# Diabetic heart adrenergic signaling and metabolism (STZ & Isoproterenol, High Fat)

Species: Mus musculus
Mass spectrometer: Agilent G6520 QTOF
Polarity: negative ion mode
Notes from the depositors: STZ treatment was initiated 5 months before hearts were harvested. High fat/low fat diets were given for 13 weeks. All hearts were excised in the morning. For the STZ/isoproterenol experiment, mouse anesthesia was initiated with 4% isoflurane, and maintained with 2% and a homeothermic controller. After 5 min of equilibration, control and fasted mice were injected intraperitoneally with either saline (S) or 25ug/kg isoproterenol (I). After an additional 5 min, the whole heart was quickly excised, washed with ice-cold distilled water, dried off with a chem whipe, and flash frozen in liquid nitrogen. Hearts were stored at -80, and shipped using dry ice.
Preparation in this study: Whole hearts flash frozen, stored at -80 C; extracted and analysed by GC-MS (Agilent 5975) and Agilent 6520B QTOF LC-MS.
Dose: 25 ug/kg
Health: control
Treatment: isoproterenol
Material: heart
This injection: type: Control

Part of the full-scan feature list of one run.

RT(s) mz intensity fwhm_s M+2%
561 174.079 1.5e4 22 -
561 350.002 1.0e4 22 -
561 314.101 1.0e4 18 -
562 145.054 4.8e5 26 1
562 127.044 5.6e4 27 -
562 481.146 9.4e3 14 -
562 109.034 7.5e3 26 -
563 128.030 2.0e4 28 -
563 371.056 1.2e4 17 -
564 313.099 7.5e4 18 -
564 539.105 5.4e3 15 -
565 167.035 7.0e4 26 -
565 335.080 1.6e4 19 -
565 227.053 1.2e4 26 -
565 503.127 5.2e3 15 -
565 342.125 5.1e3 18 -
566 203.010 3.6e4 22 33
566 393.037 5.1e3 19 -
566 373.052 4.7e3 17 -
566 249.034 4.7e3 20 -
567 357.061 8.2e3 19 -
570 124.988 1.4e4 12 -
571 207.030 1.0e4 19 -
571 224.991 8.9e3 24 -
575 568.246 1.1e4 17 -
585 122.960 9.6e3 29 -
585 228.920 5.2e3 22 -
586 246.886 5.4e3 25 -
587 141.009 1.5e4 53 -
588 188.929 1.2e4 24 -
591 126.003 5.1e3 18 -
593 104.029 7.8e3 23 -
600 176.034 5.0e3 25 -
604 325.093 6.4e3 28 -
607 131.039 1.2e4 24 -
608 212.010 5.6e3 29 -
612 154.053 4.8e4 32 -
615 94.919 4.7e3 30 -
619 441.115 5.1e3 26 43
621 268.788 8.8e3 19 -
